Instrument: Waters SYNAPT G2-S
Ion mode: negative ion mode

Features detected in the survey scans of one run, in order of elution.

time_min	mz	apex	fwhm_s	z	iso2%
1.29	376.086	5.2e2	19	-	-
1.29	760.822	4.9e2	6	-	-
1.29	542.839	4.9e2	17	-	-
1.29	754.767	4.9e2	8	-	-
1.29	679.795	4.8e2	26	-	-
1.29	230.955	4.7e2	24	-	-
1.29	386.939	4.7e2	19	-	-
1.29	387.873	4.6e2	17	-	-
1.29	527.180	4.2e2	10	-	-
1.32	670.813	1.1e3	9	-	-
1.32	588.828	6.0e2	10	-	-
1.32	558.793	5.9e2	7	-	-
1.32	627.777	4.7e2	12	-	-
1.32	706.814	4.0e2	14	-	-
1.33	738.801	9.7e2	18	-	-
1.33	796.832	6.2e2	37	-	-
1.33	786.737	5.4e2	18	-	-
1.33	854.732	4.8e2	24	-	-
1.33	286.843	4.5e2	29	-	-
1.35	604.827	7.5e2	14	-	-
1.35	748.786	7.2e2	23	-	-
1.35	559.789	7.0e2	58	-	-
1.35	612.812	6.9e2	28	-	-
1.35	550.840	6.4e2	30	-	-
1.35	754.798	6.3e2	17	-	-
1.35	388.911	6.1e2	18	-	-
1.35	480.869	4.5e2	55	-	-
1.37	332.880	9.0e2	74	-	-
1.37	316.890	8.4e2	36	-	-
1.37	375.877	8.2e2	24	-	-
1.37	858.801	5.8e2	39	-	-
1.37	162.968	4.1e2	16	-	-
1.37	281.249	4.0e2	6	-	-
1.39	633.793	6.0e2	23	-	-
1.39	216.944	5.6e2	25	-	-
1.39	594.858	5.0e2	11	-	-
1.39	630.883	5.0e2	20	-	-
1.39	906.737	4.6e2	7	-	-
1.39	632.859	4.3e2	23	-	-
1.39	616.821	4.1e2	8	-	-
1.40	200.972	1.0e3	5	-	-
1.40	268.959	7.2e2	6	-	-
1.40	472.920	6.8e2	7	-	-
1.40	276.948	5.0e2	36	-	-
1.40	626.777	4.8e2	40	-	-
1.42	478.937	1.4e3	5	-	-
1.42	139.002	1.4e3	6	-	-
1.42	498.825	1.1e3	96	-	-
1.42	410.950	9.0e2	6	-	-
1.42	157.872	8.2e2	35	-	-
1.42	404.932	7.2e2	5	-	-
1.42	367.862	7.1e2	48	-	-
1.42	587.857	5.5e2	28	-	-
1.42	238.870	4.1e2	7	-	-
1.42	648.763	4.1e2	11	-	-
1.44	342.963	1.9e3	5	-	-
1.44	397.859	1.4e3	197	-	-
1.44	546.923	1.2e3	5	-	-
1.44	614.910	9.6e2	6	-	-
1.44	256.911	7.3e2	114	-	-
1.44	222.962	7.2e2	68	-	-
1.44	560.794	6.7e2	92	-	-
1.44	400.908	4.0e2	9	-	-
1.45	546.832	7.2e2	45	-	-
1.45	410.858	5.9e2	43	-	-
1.45	491.799	5.7e2	41	-	-
1.45	695.767	4.9e2	19	-	-
1.45	504.864	4.7e2	15	-	-
1.45	99.926	4.5e2	37	-	-
1.47	155.874	1.4e3	29	-	-
1.47	476.844	9.0e2	13	-	-
1.47	178.950	6.3e2	38	-	-
1.47	614.820	4.8e2	9	-	-
1.50	526.864	1.3e3	45	-	-
1.50	618.829	7.6e2	33	-	-
1.50	588.840	6.3e2	18	-	-
1.50	647.758	5.0e2	13	-	-
1.50	784.800	4.5e2	28	-	-
1.50	227.885	4.5e2	17	-	-
1.52	290.888	1.2e3	48	-	-
1.52	543.823	9.5e2	34	-	-
1.52	575.794	7.1e2	44	-	-
1.52	376.021	6.0e2	12	-	-
1.52	822.786	5.5e2	14	-	-
1.52	508.808	4.6e2	6	-	-
1.52	760.812	4.5e2	11	-	-
1.52	693.764	4.1e2	15	-	-
1.53	385.872	1.8e3	135	1	-
1.53	324.898	6.4e2	58	-	-
1.53	610.805	5.9e2	38	-	-
1.53	583.881	5.8e2	26	-	-
1.53	226.966	4.8e2	17	-	-
1.53	454.925	4.2e2	17	-	-
1.55	178.933	1.0e3	250	-	-
1.55	427.858	6.1e2	47	-	-
1.55	404.015	6.0e2	17	-	-
1.55	323.854	5.6e2	8	-	-
1.55	256.955	5.0e2	7	-	-
1.57	662.838	7.8e2	34	-	-
1.57	520.866	6.0e2	5	-	-
1.57	694.763	5.9e2	13	-	-
1.57	268.868	5.1e2	73	-	-
1.57	540.816	4.9e2	14	-	-
1.57	636.797	4.5e2	11	-	-
1.57	104.955	4.5e2	11	-	-
1.59	400.866	8.7e2	117	-	-
1.59	702.784	8.3e2	45	-	-
1.59	656.821	5.4e2	15	-	-
1.59	322.858	5.4e2	5	-	-
1.59	650.765	5.2e2	33	-	-
1.59	286.843	4.8e2	14	-	-
1.60	544.827	1.1e3	27	-	-
1.60	730.824	5.6e2	19	-	-
1.60	595.804	5.5e2	26	-	-
1.60	660.810	5.4e2	14	-	-
1.60	512.876	4.8e2	18	-	-
1.64	195.913	1.2e3	90	-	-
1.64	248.909	6.4e2	22	-	-
1.64	712.833	5.4e2	34	-	-
1.64	678.796	5.2e2	18	-	-
1.64	754.807	5.2e2	5	-	-
1.64	118.967	4.6e2	17	-	-
1.64	306.937	4.6e2	10	-	-
1.64	187.008	4.5e2	32	-	-
1.65	354.896	5.7e2	12	-	-
1.65	582.778	5.4e2	11	-	-
1.65	459.829	4.1e2	9	-	-
1.68	475.836	1.4e3	77	-	-
1.68	665.759	6.5e2	15	-	-
1.68	376.086	6.2e2	12	-	-
1.68	592.835	5.7e2	14	-	-
1.68	337.872	5.0e2	11	-	-
1.68	330.899	4.6e2	20	-	-
1.68	117.929	4.6e2	11	-	-
1.68	624.843	4.5e2	26	-	-
1.70	232.924	1.1e3	31	-	-
1.70	557.790	9.7e2	70	-	-
1.70	322.864	7.9e2	6	-	-
1.70	644.847	7.6e2	62	-	-
1.70	102.949	6.2e2	31	-	-
1.70	351.252	6.1e2	53	-	-
1.70	838.759	5.5e2	13	-	-
1.70	535.836	5.1e2	4	-	-
1.70	906.744	4.8e2	8	-	-
1.70	792.745	4.7e2	21	-	-
1.70	565.812	4.2e2	9	-	-
1.70	796.790	4.2e2	10	-	-
1.72	329.872	9.0e2	94	-	-
1.72	533.833	8.3e2	52	-	-
1.72	568.809	4.1e2	10	-	-
1.73	390.889	1.1e3	15	-	-
1.73	564.872	9.0e2	158	-	-
1.73	558.790	8.3e2	49	-	-
1.73	611.809	7.5e2	45	-	-
1.73	181.977	5.5e2	23	-	-
1.73	496.948	5.1e2	10	-	-
1.73	698.772	4.8e2	7	-	-
1.73	461.803	4.7e2	30	-	-
1.73	715.743	4.2e2	18	-	-
1.75	601.819	5.9e2	27	-	-
1.75	755.893	4.5e2	10	-	-
1.75	588.846	4.3e2	7	-	-
1.75	362.851	4.0e2	14	-	-
1.77	308.892	7.6e2	22	-	-
1.77	527.817	5.2e2	25	-	-
1.77	260.932	4.5e2	20	-	-
1.79	524.885	1.5e3	223	-	-
1.79	854.721	6.1e2	23	-	-
1.79	170.944	4.7e2	29	-	-
1.80	519.870	7.1e2	31	-	-
1.80	627.775	6.8e2	87	1	-
1.80	610.826	4.6e2	12	-	-
1.80	836.746	4.2e2	11	-	-
1.82	460.871	1.0e3	155	-	-
1.82	317.880	9.6e2	75	-	-
1.82	152.917	6.5e2	60	-	-
1.82	323.855	6.5e2	16	-	-
1.82	786.734	5.4e2	11	-	-
1.82	527.180	5.4e2	10	-	-
1.82	400.871	5.3e2	10	-	-
1.82	676.787	4.6e2	15	-	-
1.84	430.838	1.4e3	94	-	-
1.84	386.938	6.8e2	38	-	-
1.84	588.837	6.2e2	25	-	-
1.84	864.817	4.3e2	18	-	-
1.87	342.872	8.5e2	68	-	-
1.87	468.853	7.4e2	60	-	-
1.87	443.864	7.1e2	26	-	-
1.87	826.733	5.0e2	7	-	-
1.87	598.814	4.1e2	10	-	-
1.88	208.961	1.0e3	22	-	-
1.88	330.915	1.0e3	31	-	-
1.88	625.777	7.0e2	99	-	-
1.88	491.801	5.7e2	59	-	-
1.88	520.866	5.7e2	19	-	-
1.88	459.828	5.0e2	7	-	-
1.88	624.867	4.4e2	36	-	-
1.90	716.822	5.6e2	11	-	-
1.90	858.806	4.0e2	7	-	-
1.90	117.929	4.0e2	7	-	-
